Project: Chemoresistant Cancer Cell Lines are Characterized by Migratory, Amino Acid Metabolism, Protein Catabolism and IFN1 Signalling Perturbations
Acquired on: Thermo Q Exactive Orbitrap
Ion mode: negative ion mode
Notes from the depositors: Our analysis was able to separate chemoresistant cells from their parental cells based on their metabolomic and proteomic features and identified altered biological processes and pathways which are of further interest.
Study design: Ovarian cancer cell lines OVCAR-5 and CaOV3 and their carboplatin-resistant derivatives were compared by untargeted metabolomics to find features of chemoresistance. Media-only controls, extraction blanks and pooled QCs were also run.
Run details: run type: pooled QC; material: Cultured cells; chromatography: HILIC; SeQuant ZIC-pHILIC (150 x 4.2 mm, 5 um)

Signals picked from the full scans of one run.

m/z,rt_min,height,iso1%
396.693,27.06,6.0e5,-
157.123,27.06,5.7e5,-
348.911,27.06,5.6e5,-
234.913,27.06,4.4e5,-
174.947,27.07,2.4e6,-
95.980,27.07,1.7e6,-
406.901,27.07,1.3e6,20
276.931,27.07,1.0e6,20
336.898,27.07,9.0e5,22
258.921,27.07,7.1e5,-
481.629,27.07,6.4e5,-
483.628,27.07,6.2e5,-
185.154,27.07,6.2e5,-
198.954,27.07,5.8e5,-
485.626,27.07,3.8e5,-
250.947,27.09,1.9e6,-
328.924,27.09,1.6e6,16
96.977,27.09,1.2e6,-
132.929,27.09,7.7e5,-
408.891,27.09,6.6e5,23
356.897,27.09,5.1e5,-
155.997,27.09,4.3e5,-
254.912,27.09,3.9e5,-
130.931,27.10,1.7e6,-
472.664,27.10,5.5e5,-
136.051,27.10,5.1e5,-
109.040,27.10,5.0e5,-
278.920,27.10,4.5e5,-
138.987,27.10,4.2e5,-
172.970,27.12,1.7e6,-
191.019,27.12,1.7e6,7
152.534,27.12,7.0e5,18
474.662,27.12,5.2e5,-
154.959,27.12,4.5e5,-
105.000,27.12,3.9e5,-
194.946,27.13,1.5e6,-
308.057,27.13,1.4e6,-
168.050,27.13,5.9e5,-
176.936,27.13,4.5e5,-
366.989,27.15,4.6e5,-
94.993,27.16,2.8e6,-
106.041,27.16,7.1e5,-
89.024,27.18,3.4e6,-
156.948,27.18,7.2e5,-
197.001,27.19,6.9e5,19
167.058,27.21,7.3e5,-
120.972,27.22,6.5e5,-
549.305,27.26,2.1e6,31
775.472,27.26,1.7e6,49
182.009,27.26,1.3e6,-
269.212,27.26,9.6e5,19
207.865,27.27,2.9e6,-
296.797,27.27,2.6e6,-
383.731,27.27,1.7e6,-
381.733,27.27,1.2e6,-
385.730,27.27,1.2e6,-
137.024,27.27,5.9e5,-
236.173,27.33,3.9e5,-
227.166,27.36,6.3e5,-
235.121,27.38,1.4e6,20
220.146,27.38,7.5e5,-
742.505,27.38,7.2e5,-
267.232,27.38,6.3e5,-
490.873,27.38,5.4e5,-
221.154,27.39,1.4e6,17
189.131,27.39,1.2e6,-
292.191,27.39,1.1e6,20
271.227,27.39,7.9e5,-
276.196,27.39,4.8e5,-
230.176,27.39,4.1e5,-
243.196,27.39,4.0e5,-
381.202,27.41,2.3e6,-
288.156,27.41,1.4e6,-
286.238,27.41,1.3e6,17
286.177,27.41,1.2e6,-
253.217,27.41,6.0e5,-
279.232,27.41,4.9e5,-
713.472,27.41,4.6e5,-
144.048,27.41,4.1e5,-
309.173,27.42,2.5e6,-
213.186,27.42,2.1e6,15
235.170,27.42,2.0e6,-
353.199,27.42,1.9e6,22
281.248,27.42,1.1e6,18
297.243,27.42,9.5e5,-
299.258,27.42,5.0e5,-
239.067,27.42,4.7e5,-
965.661,27.42,4.3e5,-
888.582,27.42,4.2e5,-
269.248,27.44,2.0e6,24
160.076,27.44,6.2e5,-
311.168,27.44,5.7e5,-
145.123,27.44,3.8e5,-
133.066,27.44,3.8e5,-
512.344,27.45,1.5e6,-
397.225,27.45,1.1e6,-
738.512,27.45,7.9e5,-
441.252,27.45,6.4e5,-
382.205,27.45,5.7e5,-
212.075,27.45,5.2e5,-
492.870,27.45,5.0e5,-
91.022,27.45,4.6e5,-
485.278,27.45,4.3e5,-
183.495,27.45,4.1e5,-
237.124,27.47,1.4e6,-
151.040,27.47,9.6e5,-
250.144,27.47,6.0e5,-
805.534,27.47,5.4e5,-
310.177,27.47,4.0e5,-
239.201,27.47,3.8e5,-
257.239,27.48,7.6e5,-
367.996,27.48,5.8e5,-
513.830,27.48,4.4e5,-
717.483,27.50,1.6e6,38
261.137,27.50,1.2e6,15
287.161,27.50,8.6e5,-
185.105,27.50,4.1e5,-
89.024,27.54,2.6e6,-
761.503,27.56,5.9e5,47
219.863,27.59,1.3e6,-
221.862,27.60,1.1e6,-
310.794,27.60,5.1e5,-
232.043,27.62,5.5e5,-
105.936,27.65,2.7e6,-
285.799,27.65,8.7e5,-
287.797,27.65,4.6e5,-
473.310,27.65,4.0e5,-
283.801,27.67,6.0e5,-
308.796,27.68,5.2e5,-
89.024,27.74,2.3e6,-
587.200,27.76,1.1e6,28
585.203,27.77,9.5e5,25
96.935,27.79,1.0e6,-
89.024,27.82,2.3e6,-
138.860,27.82,4.8e5,-
236.758,27.88,3.1e6,-
89.024,27.88,2.2e6,-
330.662,27.89,1.0e6,-
238.756,27.89,5.3e5,-
332.659,27.92,1.2e6,-
334.657,27.92,7.1e5,-
401.663,27.94,9.5e5,-
405.659,27.94,5.2e5,-
530.453,27.94,4.4e5,-
528.456,27.94,4.3e5,-
328.664,27.94,4.1e5,-
403.661,27.96,9.5e5,-
476.625,27.96,6.9e5,-
472.629,27.97,1.1e6,-
312.697,27.97,4.3e5,-
474.627,27.99,1.2e6,-
470.631,27.99,5.0e5,-
389.691,27.99,4.2e5,-
399.665,27.99,4.1e5,-
314.694,28.05,4.2e5,-
390.726,28.14,4.5e5,-
303.792,28.17,6.2e5,-
290.013,28.26,4.4e5,-
205.865,28.28,4.0e5,-
89.024,28.44,1.9e6,-
205.800,28.44,4.1e5,-
121.931,28.50,7.3e5,-
214.859,28.52,4.1e5,-
89.024,28.60,1.7e6,-
210.863,28.67,1.3e6,-
212.861,28.67,1.1e6,-
186.871,28.67,3.9e5,-
89.025,28.70,1.4e6,-
374.697,28.72,4.1e5,-
205.864,28.75,4.3e5,-
285.764,28.78,7.6e5,-
205.800,28.81,4.8e5,-
203.803,28.81,3.8e5,-
169.873,28.82,4.1e5,-
180.864,28.87,1.1e6,-
400.652,28.87,6.8e5,-
119.951,28.90,4.9e5,-
234.849,28.90,4.2e5,-
336.732,28.90,4.1e5,-
232.851,28.92,1.5e6,-
205.848,28.92,6.7e5,-
205.858,28.92,3.9e5,-
248.819,28.93,8.5e5,-
203.850,28.93,5.5e5,-
287.762,28.93,5.4e5,-
250.817,28.95,1.1e6,-
340.728,28.95,5.2e5,-
260.796,28.96,1.1e6,-
256.800,29.07,1.6e6,-
402.650,29.07,5.9e5,-
320.720,29.07,4.5e5,-
89.024,29.08,1.7e6,6
230.853,29.08,1.7e6,-
338.730,29.08,7.9e5,-
258.798,29.13,2.1e6,-
301.732,29.13,1.6e6,-
303.730,29.17,2.9e6,-
283.766,29.17,5.1e5,-
252.815,29.17,5.1e5,-
205.805,29.17,4.6e5,-
